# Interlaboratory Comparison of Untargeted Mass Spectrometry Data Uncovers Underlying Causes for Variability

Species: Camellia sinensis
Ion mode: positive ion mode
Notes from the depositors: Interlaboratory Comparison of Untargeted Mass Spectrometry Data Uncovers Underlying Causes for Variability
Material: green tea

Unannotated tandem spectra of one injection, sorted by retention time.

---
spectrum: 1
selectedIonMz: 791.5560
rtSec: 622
moz: [184.0742, 535.2892]
abundance: [100, 34]

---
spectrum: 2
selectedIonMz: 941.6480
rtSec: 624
moz: [941.6166, 941.7081, 941.5241, 941.4847]
abundance: [100, 3, 1, 1]

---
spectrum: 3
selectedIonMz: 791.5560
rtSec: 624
moz: [184.0737, 535.2867]
abundance: [100, 22]

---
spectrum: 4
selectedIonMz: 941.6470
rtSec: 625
moz: [941.6162, 941.7086, 941.5208]
abundance: [100, 3, 1]

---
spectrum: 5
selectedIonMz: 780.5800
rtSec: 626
moz: [184.0739, 185.0769]
abundance: [100, 6]

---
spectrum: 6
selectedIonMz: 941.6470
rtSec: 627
moz: [941.6160, 941.7083, 941.5197]
abundance: [100, 3, 1]

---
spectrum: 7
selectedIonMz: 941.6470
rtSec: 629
moz: [941.6152, 941.7089, 941.5197]
abundance: [100, 3, 1]

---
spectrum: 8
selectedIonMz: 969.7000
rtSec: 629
moz: [883.6190]
abundance: [100]

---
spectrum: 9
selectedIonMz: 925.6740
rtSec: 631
moz: [839.5969]
abundance: [100]

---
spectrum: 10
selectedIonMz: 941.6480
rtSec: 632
moz: [941.6161, 941.7115, 941.5172]
abundance: [100, 3, 1]

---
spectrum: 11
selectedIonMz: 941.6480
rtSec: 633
moz: [941.6167, 941.7134, 941.5190]
abundance: [100, 3, 1]

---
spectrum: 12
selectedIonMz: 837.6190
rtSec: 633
moz: [613.4799, 614.4829, 579.2817]
abundance: [100, 33, 12]

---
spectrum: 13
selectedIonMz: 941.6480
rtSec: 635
moz: [941.6158, 941.7123, 941.5216]
abundance: [100, 3, 1]

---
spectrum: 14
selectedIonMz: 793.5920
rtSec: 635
moz: [184.0739, 778.5362, 779.5376]
abundance: [100, 91, 25]

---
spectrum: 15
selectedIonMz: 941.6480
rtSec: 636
moz: [941.6163, 941.7148, 941.5136]
abundance: [100, 2, 1]

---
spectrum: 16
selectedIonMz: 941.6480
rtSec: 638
moz: [941.6169, 941.7120, 941.5169]
abundance: [100, 3, 1]

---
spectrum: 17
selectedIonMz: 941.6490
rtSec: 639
moz: [941.6166, 941.7119, 941.5231]
abundance: [100, 3, 1]

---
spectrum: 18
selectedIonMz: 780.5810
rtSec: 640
moz: [184.0739, 185.0761, 184.1133]
abundance: [100, 6, 4]

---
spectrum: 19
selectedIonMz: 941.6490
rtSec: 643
moz: [941.6155, 941.7119, 941.5252, 940.6219]
abundance: [100, 3, 1, 1]

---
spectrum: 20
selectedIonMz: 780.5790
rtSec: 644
moz: [184.0737, 185.0766, 184.1129]
abundance: [100, 6, 4]

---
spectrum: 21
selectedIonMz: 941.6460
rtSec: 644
moz: [941.6164, 941.7159, 941.5183, 940.6910, 940.6015, 941.7864]
abundance: [100, 3, 3, 1, 1, 1]

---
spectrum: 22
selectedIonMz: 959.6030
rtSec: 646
moz: [681.3467]
abundance: [100]

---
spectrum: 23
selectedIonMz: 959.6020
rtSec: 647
moz: [959.5702, 959.6735, 959.9884, 958.5596]
abundance: [100, 2, 1, 1]

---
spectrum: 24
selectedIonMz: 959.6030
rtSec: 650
moz: [681.3453]
abundance: [100]

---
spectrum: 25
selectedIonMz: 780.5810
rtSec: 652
moz: [184.0738, 185.0765, 184.1133]
abundance: [100, 6, 4]

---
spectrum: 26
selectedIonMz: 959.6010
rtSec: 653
moz: [959.5689, 959.6675, 959.4667]
abundance: [100, 3, 1]

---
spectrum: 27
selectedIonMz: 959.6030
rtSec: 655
moz: [429.0895, 281.0503, 355.0688]
abundance: [100, 91, 87]

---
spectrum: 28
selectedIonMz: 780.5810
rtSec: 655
moz: [184.0739, 185.0761]
abundance: [100, 6]

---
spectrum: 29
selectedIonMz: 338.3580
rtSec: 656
moz: [256.2635, 257.2663]
abundance: [100, 18]

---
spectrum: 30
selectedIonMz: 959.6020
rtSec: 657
moz: [281.0510, 429.0868, 355.0700, 503.1096, 221.0857, 341.0181, 681.3472]
abundance: [100, 77, 64, 42, 40, 32, 29]

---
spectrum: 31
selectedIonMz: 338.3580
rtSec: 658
moz: [256.2639, 257.2671]
abundance: [100, 20]

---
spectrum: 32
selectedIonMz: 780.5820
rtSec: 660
moz: [184.0740, 185.0764]
abundance: [100, 6]

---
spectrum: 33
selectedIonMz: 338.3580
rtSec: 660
moz: [256.2633, 257.2659, 298.3102, 321.3155, 83.0856]
abundance: [100, 19, 7, 5, 4]

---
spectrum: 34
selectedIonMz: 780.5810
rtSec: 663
moz: [184.0738, 185.0769, 393.2974]
abundance: [100, 6, 6]

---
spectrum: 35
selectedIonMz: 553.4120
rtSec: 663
moz: [313.1811, 314.1840, 315.1804, 263.1974]
abundance: [100, 16, 6, 5]

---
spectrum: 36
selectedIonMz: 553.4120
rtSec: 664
moz: [313.1810, 314.1838, 315.1794, 263.1971]
abundance: [100, 17, 6, 5]

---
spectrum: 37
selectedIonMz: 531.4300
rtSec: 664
moz: [105.0012, 345.2100, 123.0117, 273.1874, 291.1983, 85.1017, 97.1017, 111.1175, 73.0285, 71.0860]
abundance: [100, 47, 19, 16, 16, 14, 13, 13, 11, 10]

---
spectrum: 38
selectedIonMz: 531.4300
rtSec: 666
moz: [105.0011, 345.2097, 123.0119, 273.1888, 291.1989, 111.1173, 71.0856, 97.1017, 85.1015, 346.2125]
abundance: [100, 47, 20, 16, 15, 13, 12, 12, 11, 11]

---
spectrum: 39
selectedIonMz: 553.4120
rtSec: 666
moz: [313.1809, 314.1838, 315.1793, 263.1979]
abundance: [100, 16, 6, 6]

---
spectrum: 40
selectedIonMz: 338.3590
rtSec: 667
moz: [321.3152, 303.3046, 97.1018, 83.0856, 111.1175, 135.1170, 95.0861, 149.1328, 109.1017, 322.3186]
abundance: [100, 81, 46, 41, 36, 30, 30, 28, 26, 25]

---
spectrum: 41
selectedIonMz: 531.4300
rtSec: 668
moz: [105.0009, 345.2100, 123.0116, 273.1886, 85.1015, 291.1979, 111.1178, 97.1014, 71.0862, 73.0288]
abundance: [100, 44, 21, 17, 16, 15, 15, 13, 10, 10]

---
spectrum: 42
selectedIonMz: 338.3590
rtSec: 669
moz: [321.3158, 303.3051, 97.1017, 83.0859, 135.1176, 111.1175, 149.1329, 322.3190, 95.0862, 114.0921]
abundance: [100, 80, 47, 35, 32, 32, 27, 26, 26, 25]

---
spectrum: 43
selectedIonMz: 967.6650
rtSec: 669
moz: [967.6327, 967.7234, 967.5398]
abundance: [100, 4, 1]

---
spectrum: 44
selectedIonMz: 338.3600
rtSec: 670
moz: [321.3155, 303.3047, 97.1017, 83.0859, 111.1174, 135.1174, 95.0858, 149.1328, 114.0919, 322.3183]
abundance: [100, 83, 48, 38, 33, 32, 28, 27, 26, 26]

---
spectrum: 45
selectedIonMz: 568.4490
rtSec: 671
moz: [338.2603, 476.3653, 147.1174, 430.3226, 145.1017, 477.3675, 133.1017, 119.0859, 175.1486, 339.2645]
abundance: [100, 87, 34, 34, 33, 32, 31, 31, 30, 30]

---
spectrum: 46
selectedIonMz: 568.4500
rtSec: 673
moz: [338.2599, 476.3651, 430.3220, 145.1017, 339.2634, 119.0857, 147.1169, 477.3683, 133.1014, 175.1483]
abundance: [100, 80, 34, 30, 29, 29, 29, 28, 28, 26]

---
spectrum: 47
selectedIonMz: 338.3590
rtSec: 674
moz: [321.3161, 303.3045, 256.2641, 97.1018, 83.0858, 111.1177, 135.1173, 109.1014, 95.0856, 114.0918]
abundance: [100, 85, 51, 45, 44, 36, 33, 29, 28, 27]

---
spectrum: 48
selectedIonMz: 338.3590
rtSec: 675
moz: [321.3149, 303.3048, 97.1014, 256.2643, 83.0860, 111.1173, 95.0860, 135.1173, 322.3184, 149.1335]
abundance: [100, 83, 47, 43, 36, 32, 28, 27, 25, 25]

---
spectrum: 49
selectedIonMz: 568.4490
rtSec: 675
moz: [338.2605, 476.3651, 430.3233, 175.1487, 477.3673, 145.1007, 119.0863, 133.1020, 209.1325, 147.1176]
abundance: [100, 92, 35, 31, 31, 31, 29, 29, 29, 28]

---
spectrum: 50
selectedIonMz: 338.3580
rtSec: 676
moz: [321.3156, 303.3049, 97.1015, 256.2641, 83.0860, 111.1180, 135.1179, 95.0859, 322.3189, 109.1012]
abundance: [100, 86, 55, 46, 46, 39, 38, 32, 29, 27]

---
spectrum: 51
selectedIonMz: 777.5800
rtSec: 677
moz: [184.0738, 521.3095]
abundance: [100, 8]

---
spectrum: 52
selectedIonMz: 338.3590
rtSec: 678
moz: [321.3157, 303.3048, 256.2643, 97.1021, 83.0860, 111.1173, 135.1171, 95.0863, 322.3181, 109.1013]
abundance: [100, 87, 49, 47, 43, 36, 34, 32, 27, 27]

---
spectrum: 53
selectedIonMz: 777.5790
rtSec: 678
moz: [184.0736, 521.3073]
abundance: [100, 11]

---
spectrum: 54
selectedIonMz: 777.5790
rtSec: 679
moz: [184.0737, 521.3132]
abundance: [100, 15]

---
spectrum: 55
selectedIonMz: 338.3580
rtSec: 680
moz: [321.3155, 256.2640, 303.3047, 97.1022, 83.0857, 95.0853, 135.1179, 111.1169, 109.1021, 114.0919]
abundance: [100, 93, 92, 48, 42, 33, 32, 32, 28, 27]

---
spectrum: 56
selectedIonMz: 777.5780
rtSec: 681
moz: [184.0737, 521.3076]
abundance: [100, 20]

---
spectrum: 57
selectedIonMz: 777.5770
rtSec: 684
moz: [184.0737, 521.3096]
abundance: [100, 24]

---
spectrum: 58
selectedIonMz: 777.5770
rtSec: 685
moz: [184.0732, 521.3102]
abundance: [100, 32]

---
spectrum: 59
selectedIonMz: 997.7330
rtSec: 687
moz: [997.6992, 997.7964, 997.6054]
abundance: [100, 3, 1]

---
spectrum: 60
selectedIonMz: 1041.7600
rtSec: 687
moz: [1041.7250, 1041.8223, 1041.6277]
abundance: [100, 3, 1]

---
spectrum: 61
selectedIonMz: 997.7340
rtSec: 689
moz: [997.6996, 997.7997, 997.5964]
abundance: [100, 2, 1]

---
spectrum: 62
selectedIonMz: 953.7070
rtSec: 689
moz: [953.6729, 953.7701, 953.5183, 953.5823]
abundance: [100, 2, 1, 1]

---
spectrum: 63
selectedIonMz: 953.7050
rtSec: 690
moz: [953.6737, 953.7749, 954.0908, 953.5702]
abundance: [100, 2, 1, 1]

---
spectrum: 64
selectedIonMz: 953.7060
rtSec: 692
moz: [953.6735, 953.7680, 953.5751]
abundance: [100, 2, 1]

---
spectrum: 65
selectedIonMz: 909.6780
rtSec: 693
moz: [909.6472, 909.7430, 909.5505]
abundance: [100, 2, 1]

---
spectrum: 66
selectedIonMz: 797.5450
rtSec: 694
moz: [519.2935, 520.2950]
abundance: [100, 30]

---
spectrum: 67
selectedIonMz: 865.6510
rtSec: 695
moz: [797.5174, 798.5183, 639.4979, 184.0736]
abundance: [100, 52, 36, 14]

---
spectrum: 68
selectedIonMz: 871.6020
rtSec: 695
moz: [593.2736, 853.4407, 613.2193, 594.2736, 635.2018, 833.4738, 335.2561, 533.2520, 831.4608, 592.2657]
abundance: [100, 60, 42, 41, 35, 35, 31, 25, 25, 21]

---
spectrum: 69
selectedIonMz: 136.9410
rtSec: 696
moz: [98.9848, 98.9616, 80.9737]
abundance: [100, 29, 19]

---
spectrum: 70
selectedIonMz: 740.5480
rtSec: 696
moz: [599.5036, 600.5078, 601.5120]
abundance: [100, 45, 13]

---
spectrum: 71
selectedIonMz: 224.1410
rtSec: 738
moz: [165.0554, 93.0703, 121.0644, 167.9121, 166.0609, 141.9614, 79.0551, 97.9690, 168.9496, 165.9132]
abundance: [100, 30, 28, 10, 9, 9, 8, 8, 6, 6]

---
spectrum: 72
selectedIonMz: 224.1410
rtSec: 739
moz: [165.0549, 93.0699, 121.0654, 167.9138, 166.0596, 79.0537, 119.0474, 165.9125, 97.9679, 101.9491]
abundance: [100, 29, 21, 11, 9, 8, 5, 5, 5, 4]

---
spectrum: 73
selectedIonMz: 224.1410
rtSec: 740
moz: [165.0554, 121.0652, 93.0710, 167.9118, 166.0598, 101.9482, 141.9603, 97.9670, 79.0550, 136.9340]
abundance: [100, 23, 19, 12, 8, 6, 6, 6, 4, 3]

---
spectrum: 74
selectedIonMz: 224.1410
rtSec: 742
moz: [165.0553, 93.0711, 121.0651, 166.0561, 79.0526, 167.9135, 97.9689, 119.0501, 165.9131, 153.9098]
abundance: [100, 37, 30, 13, 11, 10, 7, 6, 6, 5]

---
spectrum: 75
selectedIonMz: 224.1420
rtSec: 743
moz: [165.0555, 93.0711, 121.0652, 166.0591, 167.9132, 119.0509, 79.0533, 97.9690, 141.9560, 168.9478]
abundance: [100, 28, 24, 8, 7, 7, 7, 6, 5, 5]

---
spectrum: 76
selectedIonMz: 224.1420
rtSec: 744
moz: [165.0549, 121.0652, 93.0707, 167.9122, 79.0547, 141.9576, 166.0568, 165.9133, 153.9138, 97.9684]
abundance: [100, 33, 29, 12, 9, 9, 7, 7, 7, 6]

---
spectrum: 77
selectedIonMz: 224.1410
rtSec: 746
moz: [165.0553, 93.0701, 121.0653, 167.9139, 166.0593, 97.9697, 79.0559, 169.9047, 60.0808, 119.0518]
abundance: [100, 35, 26, 15, 11, 8, 8, 6, 5, 5]

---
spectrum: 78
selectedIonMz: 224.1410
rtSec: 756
moz: [165.0547, 93.0704, 121.0658, 166.0603, 97.9700, 167.9112, 101.9506, 141.9608, 79.0549, 119.0485]
abundance: [100, 32, 30, 13, 12, 10, 10, 8, 6, 6]
